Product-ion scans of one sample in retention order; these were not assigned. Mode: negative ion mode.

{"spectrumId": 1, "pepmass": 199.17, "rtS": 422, "mz": [199.17], "I": [100]}

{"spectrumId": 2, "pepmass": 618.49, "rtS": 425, "mz": [126.90], "I": [100]}

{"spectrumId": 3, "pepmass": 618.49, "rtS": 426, "mz": [320.85,300.83,228.82,192.88,126.90], "I": [34,32,33,34,100]}

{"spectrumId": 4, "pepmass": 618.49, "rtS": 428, "mz": [300.84,252.75,250.75,193.09,190.88,138.99,126.91], "I": [75,92,100,78,78,73,73]}

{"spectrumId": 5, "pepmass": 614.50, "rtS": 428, "mz": [300.83,252.75,192.88,126.90], "I": [29,21,22,100]}

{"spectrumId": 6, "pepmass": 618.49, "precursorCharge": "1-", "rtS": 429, "mz": [250.75,192.88,190.88,182.82,126.91], "I": [88,68,89,46,100]}

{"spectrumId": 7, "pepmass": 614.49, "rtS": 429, "mz": [256.89,192.88,190.88,126.91,109.48], "I": [32,42,33,100,35]}

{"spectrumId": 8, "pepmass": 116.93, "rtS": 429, "mz": [116.93], "I": [100]}

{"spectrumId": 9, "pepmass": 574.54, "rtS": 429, "mz": [126.91], "I": [100]}

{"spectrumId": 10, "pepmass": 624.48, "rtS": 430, "mz": [218.83,216.83,172.84,126.90,126.90], "I": [100,64,75,100,100]}

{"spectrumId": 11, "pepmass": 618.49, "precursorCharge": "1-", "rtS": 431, "mz": [192.88,190.88,126.91], "I": [38,96,100]}

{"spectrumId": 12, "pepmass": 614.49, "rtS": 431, "mz": [250.75,126.91], "I": [37,100]}

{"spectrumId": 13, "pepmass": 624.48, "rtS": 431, "mz": [285.21,126.90], "I": [35,100]}

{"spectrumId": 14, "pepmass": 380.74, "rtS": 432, "mz": [185.96], "I": [100]}

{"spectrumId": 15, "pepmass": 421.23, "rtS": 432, "mz": [421.22,126.91], "I": [100,48]}

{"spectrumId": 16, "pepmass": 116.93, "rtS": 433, "mz": [116.93], "I": [100]}

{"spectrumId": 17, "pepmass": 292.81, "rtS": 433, "mz": [293.18,249.19,221.15,220.15,188.94,126.91], "I": [100,45,56,78,56,65]}

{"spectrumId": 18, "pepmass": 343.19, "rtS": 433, "mz": [343.19], "I": [100]}

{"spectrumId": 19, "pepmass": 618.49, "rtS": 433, "mz": [252.75,126.91], "I": [27,100]}

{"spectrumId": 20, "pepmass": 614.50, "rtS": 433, "mz": [252.75,126.90], "I": [32,100]}

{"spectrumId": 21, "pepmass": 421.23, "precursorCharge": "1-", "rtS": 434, "mz": [421.23,126.90], "I": [100,58]}

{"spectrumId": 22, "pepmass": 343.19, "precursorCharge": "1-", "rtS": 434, "mz": [343.19,141.42], "I": [100,4]}

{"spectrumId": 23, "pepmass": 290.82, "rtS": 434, "mz": [232.08], "I": [100]}

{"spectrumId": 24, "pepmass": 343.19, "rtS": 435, "mz": [343.19,325.25], "I": [100,5]}

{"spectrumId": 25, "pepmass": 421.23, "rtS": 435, "mz": [421.23,126.91], "I": [70,100]}

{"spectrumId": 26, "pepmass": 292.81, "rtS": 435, "mz": [236.10,221.15], "I": [100,97]}

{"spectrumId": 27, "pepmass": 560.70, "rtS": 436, "mz": [445.76,216.83,126.91], "I": [35,35,100]}

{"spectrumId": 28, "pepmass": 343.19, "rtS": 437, "mz": [343.19], "I": [100]}

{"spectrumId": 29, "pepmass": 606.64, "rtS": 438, "mz": [126.90], "I": [100]}

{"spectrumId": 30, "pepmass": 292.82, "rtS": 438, "mz": [236.11,221.15,126.91], "I": [100,65,51]}

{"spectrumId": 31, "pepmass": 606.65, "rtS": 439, "mz": [126.91], "I": [100]}

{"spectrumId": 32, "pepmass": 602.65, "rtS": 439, "mz": [126.91], "I": [100]}

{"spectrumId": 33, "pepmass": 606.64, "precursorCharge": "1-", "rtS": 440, "mz": [126.91], "I": [100]}

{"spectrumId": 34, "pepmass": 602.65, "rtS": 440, "mz": [126.90], "I": [100]}

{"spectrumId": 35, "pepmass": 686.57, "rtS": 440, "mz": [218.98,126.91,116.93], "I": [20,100,25]}

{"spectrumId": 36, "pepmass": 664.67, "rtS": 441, "mz": [126.90], "I": [100]}

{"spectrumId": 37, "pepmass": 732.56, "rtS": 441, "mz": [126.90], "I": [100]}

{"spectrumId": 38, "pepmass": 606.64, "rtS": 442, "mz": [182.82,126.91], "I": [30,100]}

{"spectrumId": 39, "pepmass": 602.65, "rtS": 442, "mz": [126.91], "I": [100]}

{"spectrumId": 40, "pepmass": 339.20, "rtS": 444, "mz": [339.20], "I": [100]}

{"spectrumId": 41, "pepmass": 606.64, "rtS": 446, "mz": [126.91,116.93], "I": [100,31]}

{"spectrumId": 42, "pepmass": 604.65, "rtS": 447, "mz": [172.84,126.91], "I": [37,100]}

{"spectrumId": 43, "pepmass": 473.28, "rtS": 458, "mz": [473.28], "I": [100]}

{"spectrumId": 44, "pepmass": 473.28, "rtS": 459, "mz": [473.28,473.26], "I": [100,12]}

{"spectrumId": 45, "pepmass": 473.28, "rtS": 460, "mz": [473.28,463.01], "I": [100,11]}

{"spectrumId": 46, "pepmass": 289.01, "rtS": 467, "mz": [289.01,188.94,126.90], "I": [12,11,100]}

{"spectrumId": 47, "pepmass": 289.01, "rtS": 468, "mz": [289.01,126.91], "I": [14,100]}

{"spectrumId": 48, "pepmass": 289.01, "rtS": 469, "mz": [126.91], "I": [100]}

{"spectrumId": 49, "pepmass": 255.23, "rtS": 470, "mz": [255.23], "I": [100]}

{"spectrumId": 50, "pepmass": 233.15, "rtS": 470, "mz": [233.15], "I": [100]}

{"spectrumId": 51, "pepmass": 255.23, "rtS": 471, "mz": [255.23], "I": [100]}

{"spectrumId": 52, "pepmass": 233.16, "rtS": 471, "mz": [233.15], "I": [100]}

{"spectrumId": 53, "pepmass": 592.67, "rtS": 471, "mz": [187.04,126.90], "I": [88,100]}

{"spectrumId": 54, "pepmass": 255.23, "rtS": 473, "mz": [255.23], "I": [100]}

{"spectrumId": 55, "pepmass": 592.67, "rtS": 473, "mz": [361.19,160.84,126.91], "I": [80,100,93]}

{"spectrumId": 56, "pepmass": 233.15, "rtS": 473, "mz": [233.16], "I": [100]}

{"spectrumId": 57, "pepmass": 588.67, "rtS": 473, "mz": [158.84], "I": [100]}

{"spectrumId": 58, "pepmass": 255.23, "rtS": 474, "mz": [255.23], "I": [100]}

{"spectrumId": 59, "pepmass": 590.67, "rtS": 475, "mz": [126.90], "I": [100]}

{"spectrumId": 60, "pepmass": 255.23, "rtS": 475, "mz": [255.23], "I": [100]}

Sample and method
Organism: Asparagopsis taxiformis
Instrument: Bruker timsTOF
Sampling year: 2022
Material: gametophyte thalli
Time: Fall
Sample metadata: chromatography: Reversed phase; Phenomenex Kinetex C18 (50 x 2.1mm,1.7um); month: 10
Data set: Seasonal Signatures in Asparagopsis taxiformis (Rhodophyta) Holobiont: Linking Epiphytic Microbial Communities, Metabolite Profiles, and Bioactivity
